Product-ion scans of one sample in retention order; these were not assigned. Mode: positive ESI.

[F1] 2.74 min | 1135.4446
vs [over 60%]: m/z 249.1086 267.1224
s [25 to 60%]: m/z 219.1002 250.1130
m [5 to 25%]: m/z 179.0532 181.0440 187.0769 221.1110 238.1208 251.0837 268.1245 380.3152 391.1728 440.6595 549.1581 550.1580 572.1930 605.2267

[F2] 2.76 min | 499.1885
vs [over 60%]: m/z 499.1896
m [5 to 25%]: m/z 126.0613 142.0778 151.0364 153.0156 153.0540 171.0270 184.0683 209.0800 251.1436 293.1053 297.1300 325.1559 385.0405 386.1394 416.6607 420.1313 478.2938

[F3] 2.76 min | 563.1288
vs [over 60%]: m/z 563.1342
s [25 to 60%]: m/z 220.1081
m [5 to 25%]: m/z 107.0477 140.0743 178.0712 195.0983 199.0654 209.1161 220.0313 258.0739 261.1190 281.1322 311.2692 323.1424 339.1735 342.1709 366.0848 432.1227

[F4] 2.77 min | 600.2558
vs [over 60%]: m/z 249.1108
s [25 to 60%]: m/z 180.0752 181.0480 263.1406 267.1272 354.1506 366.0695
m [5 to 25%]: m/z 163.0651 163.0829 233.1237 255.1549 268.1292 357.1476 405.1879 423.2188 438.1546 546.3760 592.8698

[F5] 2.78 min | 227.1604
vs [over 60%]: m/z 209.1535
s [25 to 60%]: m/z 151.1080
m [5 to 25%]: m/z 109.0809 111.0826 114.0596 127.1145 133.1022 135.0716 137.0577 147.9776 149.0965 154.1008 162.0981 167.1031 167.1432 208.1502 209.1167 211.1230

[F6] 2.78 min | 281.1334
vs [over 60%]: m/z 281.1339
m [5 to 25%]: m/z 149.0576 165.0833 183.1378 207.0999 221.1115 223.1000 223.1357 242.0814 246.1544 247.1365 250.0629 251.1293 260.0684 263.1087 264.1631 265.1415 279.1123

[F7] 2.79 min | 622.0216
vs [over 60%]: m/z 622.0242
s [25 to 60%]: m/z 168.0544 212.1022 234.0923 265.1447 269.9280 288.9153 304.1125 305.1274 321.1321 456.9898
m [5 to 25%]: m/z 151.0335 267.9406 291.1130 363.6702 369.1136 393.9717 540.0154

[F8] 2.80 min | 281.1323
vs [over 60%]: m/z 281.1327
s [25 to 60%]: m/z 265.1375
m [5 to 25%]: m/z 81.0696 99.0422 123.0082 149.0941 155.1087 167.0671 177.0580 179.1016 189.0684 209.0822 229.1280 251.1248 255.1302 262.1151 263.1769 279.1556

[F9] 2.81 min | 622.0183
vs [over 60%]: m/z 183.0651 219.1024 247.1084 267.1604 306.0013 326.9576 339.1506 345.1735 349.0321 383.1877 395.9660 415.9876 424.0522 426.1380 523.1226 540.0070 602.0276
s [25 to 60%]: m/z 289.9386

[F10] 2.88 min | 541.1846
vs [over 60%]: m/z 181.0473
s [25 to 60%]: m/z 283.1535 331.1534
m [5 to 25%]: m/z 180.0836 180.8113 181.0745 219.1052 223.1028 225.0943 241.0816 265.1084 281.1396 283.0854 289.1093 325.0948 343.1012 361.0203 413.1730

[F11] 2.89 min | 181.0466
vs [over 60%]: m/z 181.0494
m [5 to 25%]: m/z 97.0662 105.0321 121.1116 123.0413 131.9810 136.0732 138.0292 145.0751 153.0543 159.9683 166.0287 171.0676

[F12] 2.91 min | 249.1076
vs [over 60%]: m/z 160.0683 169.0833 171.0493 173.1000 181.0818 188.0754 213.1241 230.1568 233.0633
s [25 to 60%]: m/z 99.0659 125.0997 174.0655 187.0662 187.1453 198.0696 199.0709 202.0921 219.0963

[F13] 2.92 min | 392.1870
vs [over 60%]: m/z 260.1524
s [25 to 60%]: m/z 167.0703 261.1503
m [5 to 25%]: m/z 90.0671 135.0784 165.0857 181.0512 181.0737 182.0585 187.0690 187.1126 195.0737 220.1056 221.0224 222.0955 276.0926 312.1066 377.2151

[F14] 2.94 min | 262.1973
vs [over 60%]: m/z 227.1645
s [25 to 60%]: m/z 127.1071 129.0551 190.0743 209.1541 221.0105 221.0963 228.1663 234.0554
m [5 to 25%]: m/z 107.1097 109.0966 121.0260 128.1134 173.1252 203.1011 217.0845 244.0993 245.1053

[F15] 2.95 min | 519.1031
vs [over 60%]: m/z 519.1088
s [25 to 60%]: m/z 167.1106 211.1690 268.1622 271.0627 277.1523 346.1569 356.0837 403.1585
m [5 to 25%]: m/z 200.0954 225.1090 265.1383 307.1479 342.1050 344.1081 377.1568 381.1198 516.1740

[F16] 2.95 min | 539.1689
vs [over 60%]: m/z 181.0484
s [25 to 60%]: m/z 161.0574 201.0882 219.0919 258.0519 267.1563 278.7294 297.1269 297.1676 309.2071 361.0766
m [5 to 25%]: m/z 212.1715 284.1450 293.1286 295.0571 325.0909 377.0137 451.1434

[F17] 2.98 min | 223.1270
vs [over 60%]: m/z 223.1306
m [5 to 25%]: m/z 99.0261 121.0676 131.0832 137.0901 166.9947 171.0986 205.1153 207.1310

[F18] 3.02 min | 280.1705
vs [over 60%]: m/z 113.0601
m [5 to 25%]: m/z 113.1244 114.0627 227.1288 245.1362 263.1477
w [up to 5%]: m/z 93.0702 97.0287 97.0425 107.0848 112.9899 171.1036 175.0730 193.0814 194.9732 228.1232 246.1372 251.0521

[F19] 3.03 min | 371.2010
vs [over 60%]: m/z 191.1428
s [25 to 60%]: m/z 133.0991 137.0987 209.1523
m [5 to 25%]: m/z 109.0974 121.1115 135.0794 137.0761 138.0922 149.1298 179.0746 192.1449 210.1589 242.0376 289.1484 308.1469 351.2048 369.1053

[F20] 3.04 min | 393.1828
vs [over 60%]: m/z 393.1884
s [25 to 60%]: m/z 221.0844 235.1015 289.0976 383.6978
m [5 to 25%]: m/z 181.0412 189.1091 209.0818 213.0571 219.0548 220.1497 229.0733 231.1366 252.1800 253.1329 264.1367 305.1408 377.1412

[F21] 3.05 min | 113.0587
vs [over 60%]: m/z 113.0598
s [25 to 60%]: m/z 113.0959

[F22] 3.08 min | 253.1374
vs [over 60%]: m/z 253.1403
m [5 to 25%]: m/z 207.0938 235.1297 237.1487 244.1023
w [up to 5%]: m/z 137.1017 174.1415 199.1189 208.1009

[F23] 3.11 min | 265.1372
vs [over 60%]: m/z 265.1406
m [5 to 25%]: m/z 105.0686 123.0786 135.0828 136.0845 139.1073 149.0936 163.0422 179.0691 190.0616 205.0857 207.1452 209.1174 225.1117 228.1517 231.1436 247.1274 249.1491

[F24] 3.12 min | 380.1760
vs [over 60%]: m/z 248.1340
s [25 to 60%]: m/z 97.1033 126.1016 189.1113
m [5 to 25%]: m/z 150.0581 172.0820 172.1057 173.1102 190.1172 203.1264 204.0783 209.1507 228.0374 248.0900 261.1576 263.1018 267.1584 327.1836

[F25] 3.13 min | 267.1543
vs [over 60%]: m/z 267.1580
s [25 to 60%]: m/z 209.1186 249.1484
m [5 to 25%]: m/z 95.0538 127.0831 129.0550 135.0991 138.0992 139.1067 143.0813 159.1196 161.1357 167.0667 173.1339 191.1046 221.1169 249.1119 250.1529

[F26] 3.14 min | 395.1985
vs [over 60%]: m/z 395.2042
m [5 to 25%]: m/z 115.0783 152.0923 165.0983 167.1079 185.1182 193.9680 207.0880 249.1185 281.0614 309.1439 309.1684 323.1438 351.1142 357.1026 359.2208 359.2585 393.1825

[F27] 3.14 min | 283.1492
vs [over 60%]: m/z 283.1514
s [25 to 60%]: m/z 93.0709 99.0471 101.0498 109.0994 111.0823 121.0325 183.0764 183.1021 224.0971 239.0724 249.1877
m [5 to 25%]: m/z 85.0309 95.0848 121.1009 203.1379 264.0590 265.1507

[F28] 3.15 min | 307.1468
vs [over 60%]: m/z 97.1033 113.0471 125.0929 162.0774 181.0446 183.0997 187.1123 213.0889 217.1166 235.1411 273.1450 273.1879 305.0884 305.1285
s [25 to 60%]: m/z 163.0600 193.1201 291.1530 305.2450

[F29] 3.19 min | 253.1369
vs [over 60%]: m/z 253.1409
s [25 to 60%]: m/z 235.1320 237.1088
m [5 to 25%]: m/z 85.1118 111.0404 147.0654 155.0662 157.1213 163.1186 166.1208 173.0815 184.0333 206.0776 207.0479 211.0734 217.1225 231.9122 235.0969

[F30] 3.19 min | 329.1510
vs [over 60%]: m/z 211.0694 312.1279
s [25 to 60%]: m/z 109.0684 109.0996 131.0880 140.0864 150.0658 158.1092 165.0870 187.0937 190.1158 197.1179 212.0818 226.0694 227.0797 253.0910 257.0327 275.0481

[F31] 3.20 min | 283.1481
vs [over 60%]: m/z 283.1517
s [25 to 60%]: m/z 108.0517 195.0988 205.1214 208.0869 264.1695 265.1549 265.2161
m [5 to 25%]: m/z 95.0501 130.0572 135.0854 145.0944 170.1131 177.0977 222.0897 236.0953 249.1500 267.1591

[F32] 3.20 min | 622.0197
vs [over 60%]: m/z 622.0258
m [5 to 25%]: m/z 85.0311 169.1171 186.9602 214.9890 233.1304 289.9452 290.9261 323.1455 327.9521 331.0574 363.1349 409.6750 432.6829 476.0083 539.9971 558.0251 568.3420

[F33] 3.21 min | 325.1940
vs [over 60%]: m/z 325.1973
s [25 to 60%]: m/z 99.0441 113.0611 151.0800 167.0645 181.0578 278.0785 323.1494
m [5 to 25%]: m/z 95.0423 111.0762 115.0892 127.0766 153.0938 162.1183 281.1354 307.1687 309.1270 323.1915

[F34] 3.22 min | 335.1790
vs [over 60%]: m/z 145.0969 168.0700 183.0328 206.0839 219.0111 236.1261 251.1318 261.1326 286.0858 298.1467 319.1385 333.1698
s [25 to 60%]: m/z 181.1302 205.1187 249.0626 273.1360 279.1423 317.0307

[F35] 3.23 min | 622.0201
vs [over 60%]: m/z 622.0291
s [25 to 60%]: m/z 177.0872 217.7838 263.9496 265.1060 331.9557 393.9674 407.1980 478.0122 540.0096
m [5 to 25%]: m/z 179.0750 215.0621 250.0441 283.9139 322.1681 352.9384 476.0057 543.1426

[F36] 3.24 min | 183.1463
vs [over 60%]: m/z 156.1387
s [25 to 60%]: m/z 183.1495
m [5 to 25%]: m/z 97.0623 97.9689 99.0798 100.0770 116.9725 140.0439 155.8461 159.0495 164.0766 165.0902 167.1082 173.0843 177.9812
w [up to 5%]: m/z 95.0830 131.9787 139.0736

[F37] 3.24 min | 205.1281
vs [over 60%]: m/z 205.1307
m [5 to 25%]: m/z 145.0991 176.1025 178.1229 187.1126 191.0752

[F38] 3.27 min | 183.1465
vs [over 60%]: m/z 183.1488
s [25 to 60%]: m/z 156.1370
m [5 to 25%]: m/z 131.9786 137.0925 143.9953 155.0663 156.1619 157.1434 159.9725 163.0246 177.9784
w [up to 5%]: m/z 123.0765 155.1035

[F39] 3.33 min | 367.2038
vs [over 60%]: m/z 251.1171 309.1710 365.1944 365.2359
s [25 to 60%]: m/z 101.0600 151.0751 190.0856 193.0431 217.1318 247.1333 249.0876 254.1133 265.1349 267.1102 291.1587 307.1448 349.1978 351.1596

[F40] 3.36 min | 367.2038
vs [over 60%]: m/z 367.2073
s [25 to 60%]: m/z 251.1246
m [5 to 25%]: m/z 95.0480 97.0622 123.1185 139.0605 141.0212 183.1564 191.0668 211.0793 233.1058 249.1438 252.1252 288.1538 293.1303 349.2010 351.1592 365.1919

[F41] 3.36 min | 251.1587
vs [over 60%]: m/z 251.1586
m [5 to 25%]: m/z 178.9894 182.1176 211.0706 215.1435 225.1150
w [up to 5%]: m/z 167.1441 220.1734

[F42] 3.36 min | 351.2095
vs [over 60%]: m/z 351.2141
m [5 to 25%]: m/z 141.0236 143.1052 150.9941 165.1265 193.0788 193.1231 207.1210 211.1371 218.1068 241.0968 251.1155 252.0853 273.1190 313.1839 333.1977 334.2133 349.1902

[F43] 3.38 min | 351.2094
vs [over 60%]: m/z 351.2131
m [5 to 25%]: m/z 141.0543 155.1035 163.0932 165.0830 181.1219 196.0929 227.1274 234.1163 245.2488 249.1375 251.1155 277.0827 278.1013 279.1818 311.1818 333.2054 349.1936

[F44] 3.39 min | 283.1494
vs [over 60%]: m/z 265.1437
s [25 to 60%]: m/z 83.0484 99.0836 134.0711 149.0938 163.1111 187.1479 191.1852 212.1628 219.1374 223.1359 231.1275 247.1361 261.1032 263.1603 267.2010 281.1785 283.1490

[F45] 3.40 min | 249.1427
vs [over 60%]: m/z 249.1449
m [5 to 25%]: m/z 156.0772 166.0516 169.1195 175.0679 194.0568 201.0684 213.1210 228.0707 229.0703 230.1416 231.9882 247.1298
w [up to 5%]: m/z 220.0168 226.1410

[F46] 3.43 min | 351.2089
vs [over 60%]: m/z 351.2122
m [5 to 25%]: m/z 128.1178 165.0573 169.0805 177.0920 197.0672 203.1265 211.1572 231.0910 235.0911 236.0998 249.1373 251.1275 278.1140 289.0636 333.2004 334.8941 349.1619

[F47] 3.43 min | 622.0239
vs [over 60%]: m/z 622.0303
s [25 to 60%]: m/z 290.9254 353.1844
m [5 to 25%]: m/z 163.0728 168.0024 210.9200 212.9130 247.1265 267.9395 273.1846 341.0300 357.1402 357.1929 373.9687 393.9601 399.1098 399.1774 413.9822

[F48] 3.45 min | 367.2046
vs [over 60%]: m/z 367.2096
s [25 to 60%]: m/z 300.7005 349.1921 365.1933
m [5 to 25%]: m/z 99.0419 109.0682 123.0454 149.1350 153.0861 183.1065 207.0620 213.1616 231.0637 234.0947 251.1215 253.1453 265.1052 303.0915

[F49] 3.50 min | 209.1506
vs [over 60%]: m/z 99.0441 127.0790 127.1125 149.0595 165.1286 190.0883
s [25 to 60%]: m/z 120.0881 123.0811 148.0866 149.1318 151.1118 153.0569 165.0986 173.1318 181.0792 191.1165 191.1358 192.1461

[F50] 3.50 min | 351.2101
vs [over 60%]: m/z 351.2152
m [5 to 25%]: m/z 109.0642 121.0306 139.1100 149.1305 153.0593 202.0583 207.1429 225.0734 235.1080 247.1395 249.1253 286.1765 294.1722 335.1940 336.1935 349.1718 349.2031

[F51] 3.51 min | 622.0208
vs [over 60%]: m/z 622.0247
m [5 to 25%]: m/z 123.0435 143.1054 237.1062 238.9312 269.9984 291.9426 329.2156 333.9606 343.1302 353.1777 393.9987 407.1997 442.2169 477.9875 519.1898 540.0060 571.3275

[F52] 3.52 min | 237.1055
vs [over 60%]: m/z 237.1092
m [5 to 25%]: m/z 88.9181 113.0601 120.0315 125.0932 139.0795 154.0910 174.1367 179.0697 192.1367 223.0287 235.1478

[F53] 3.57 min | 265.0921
vs [over 60%]: m/z 225.1422 247.0644 265.0952
s [25 to 60%]: m/z 99.0421 107.0129 155.1066 159.1199 175.0734 179.0696 183.0974 193.0541 193.0818 201.0856 205.0758 207.1400 223.0702 249.0645 249.1441

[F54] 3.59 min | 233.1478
vs [over 60%]: m/z 233.1509
s [25 to 60%]: m/z 174.1181
m [5 to 25%]: m/z 182.0612 190.0826 221.1142

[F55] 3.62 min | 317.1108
vs [over 60%]: m/z 317.1143
s [25 to 60%]: m/z 107.0508 159.0292 194.0290 245.1021 260.1041 291.0499 292.0067
m [5 to 25%]: m/z 106.9901 109.0640 117.0435 133.0468 180.9985 211.0676 235.0556 253.0979 267.0468 309.0213

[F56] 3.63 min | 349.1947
vs [over 60%]: m/z 349.1970
s [25 to 60%]: m/z 347.1800
m [5 to 25%]: m/z 113.0585 121.0983 129.0935 137.0574 155.0563 159.0368 183.0997 207.1091 223.1739 262.1177 285.1595 295.1521 313.1628 315.1887 331.1909 337.1100

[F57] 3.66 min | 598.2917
vs [over 60%]: m/z 184.0728
s [25 to 60%]: m/z 598.2997
m [5 to 25%]: m/z 148.0839 167.0727 177.0920 194.0817 255.1965 339.1424 354.1508 355.1371 368.2143 395.2442 446.2582 447.1590 463.1375 504.3179 568.3694 581.6833

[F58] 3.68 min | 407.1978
vs [over 60%]: m/z 120.8791 125.1017 149.1009 181.0608 251.1214 252.1283 293.1336 328.1569 371.2021
s [25 to 60%]: m/z 179.0665 185.1181 223.0309 239.1461 245.1424 274.1300 389.1114 405.1358 405.1883

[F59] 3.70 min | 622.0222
vs [over 60%]: m/z 622.0273
m [5 to 25%]: m/z 112.1110 167.9404 201.0908 207.9859 212.9144 261.1382 270.9181 317.1396 320.1114 336.9489 351.1550 353.9632 382.1075 383.1748 540.0168 545.1292 620.3338

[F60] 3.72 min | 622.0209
vs [over 60%]: m/z 622.0218
s [25 to 60%]: m/z 540.0035
m [5 to 25%]: m/z 179.0717 187.1475 189.0923 191.1380 266.9271 281.1779 287.9436 329.1242 331.9555 409.2384 455.9936 481.2290 521.2003 558.0172 569.2759 620.2730

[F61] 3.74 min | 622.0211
vs [over 60%]: m/z 622.0253
s [25 to 60%]: m/z 229.1241 311.9509
m [5 to 25%]: m/z 202.0774 221.0869 248.9013 269.9321 269.9648 323.1934 347.0356 354.2027 394.0330 407.2104 441.1649 451.2031 463.6727 507.2282 534.2244

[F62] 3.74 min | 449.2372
vs [over 60%]: m/z 189.1114 319.1960 335.1461 447.1936 447.2380
s [25 to 60%]: m/z 95.0827 125.0949 139.0672 175.1071 193.1199 193.2084 217.1427 225.1085 239.1305 245.1437 249.1496 257.1052 287.1290

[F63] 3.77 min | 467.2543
vs [over 60%]: m/z 153.0984 183.1037 209.0816 283.0346 287.0694 293.1648 295.2074 405.1439 450.2636 465.2081 465.2545
s [25 to 60%]: m/z 140.0696 207.0892 225.0714 233.1360 245.1207 405.2161 435.2374

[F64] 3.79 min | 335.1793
vs [over 60%]: m/z 99.0362 151.0285 154.1255 155.0689 167.0670 175.1140 205.0472 209.1166 284.0948 286.0349 289.1623 303.0886 311.1293 319.2362 333.1004 333.1949
s [25 to 60%]: m/z 187.0881 317.1686

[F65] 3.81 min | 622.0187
vs [over 60%]: m/z 622.0272
s [25 to 60%]: m/z 81.0336 93.0683 246.9185 274.9288 288.9216 289.9532 377.1838 424.1210 477.9917 540.0070 551.1957 619.2815
m [5 to 25%]: m/z 271.9913 328.1320 365.1636 367.2139 518.2048

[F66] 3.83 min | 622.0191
vs [over 60%]: m/z 135.0805 147.1136 176.1101 221.0250 222.9671 270.9706 279.1382 281.0747 287.9439 323.1294 335.1807 336.2183 411.2355 417.0715 457.9831 554.6653 585.3488 607.3196

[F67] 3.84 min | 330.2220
vs [over 60%]: m/z 277.1811 295.1944
s [25 to 60%]: m/z 99.0468 167.1068 180.1287 192.1417 209.1165 210.1259 213.0598 241.0842 249.1467 259.1661 296.1868 328.1786
m [5 to 25%]: m/z 149.0499 161.1305 169.1271 179.1065

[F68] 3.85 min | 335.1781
vs [over 60%]: m/z 335.1821
m [5 to 25%]: m/z 121.0961 167.0385 179.1120 199.0572 209.0732 249.0086 256.1582 272.1062 272.1325 299.1488 303.1230 304.1259 317.2073 319.1611 325.0944 333.1037 333.1641

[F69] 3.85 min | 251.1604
vs [over 60%]: m/z 251.1631
s [25 to 60%]: m/z 117.9826 121.0939 170.0531 223.1710 235.1657
m [5 to 25%]: m/z 105.9586 159.0820 171.8288 173.1287 174.0707 231.0276 232.0640

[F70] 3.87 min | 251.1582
vs [over 60%]: m/z 251.1607
m [5 to 25%]: m/z 109.1306 119.0861 133.9741 139.0932 140.1427 149.0864 167.0204 213.1151 233.1617 234.1070
w [up to 5%]: m/z 170.0997 205.1438 222.1219 223.0905 235.1044 235.1380 239.0538

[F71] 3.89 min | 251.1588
vs [over 60%]: m/z 251.1608
m [5 to 25%]: m/z 93.0741 214.0756 233.1117 233.1463
w [up to 5%]: m/z 125.0951 133.1024 137.0551 163.1516 183.1266 193.0427 200.9102 205.1552 207.1081 234.1192 234.1591 238.1372

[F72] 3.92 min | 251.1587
vs [over 60%]: m/z 251.1619
m [5 to 25%]: m/z 95.0499 115.0419 133.0652 148.0621 169.1038 171.0699 189.0871 193.1284 203.0612 209.1537 211.9799 215.1083 221.0695 227.9653 233.1164 233.1542 247.0764

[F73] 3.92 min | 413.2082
vs [over 60%]: m/z 100.1091 121.1026 143.1028 158.0788 184.1089 185.0752 189.0515 191.1437 193.0786 213.0802 223.0548 225.1536 291.1259 331.0821 359.1754 377.2223 379.2608 397.2540

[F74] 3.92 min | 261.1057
vs [over 60%]: m/z 261.1088
m [5 to 25%]: m/z 141.0873 165.1878 169.0857 183.1374 207.0336 212.0379 220.0905 243.1074

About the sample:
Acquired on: maXis
Study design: Healthy volunteers wore silver-threaded (X-Static) and non-silver T-shirts in alternating phases over about 11 weeks. Skin swabs from armpits, chest and back, plus shirt swabs, were profiled by LC-MS/MS to see how silver clothing changes skin chemistry and microbiome.
Sample: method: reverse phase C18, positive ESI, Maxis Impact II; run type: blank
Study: Lululemon clothes study
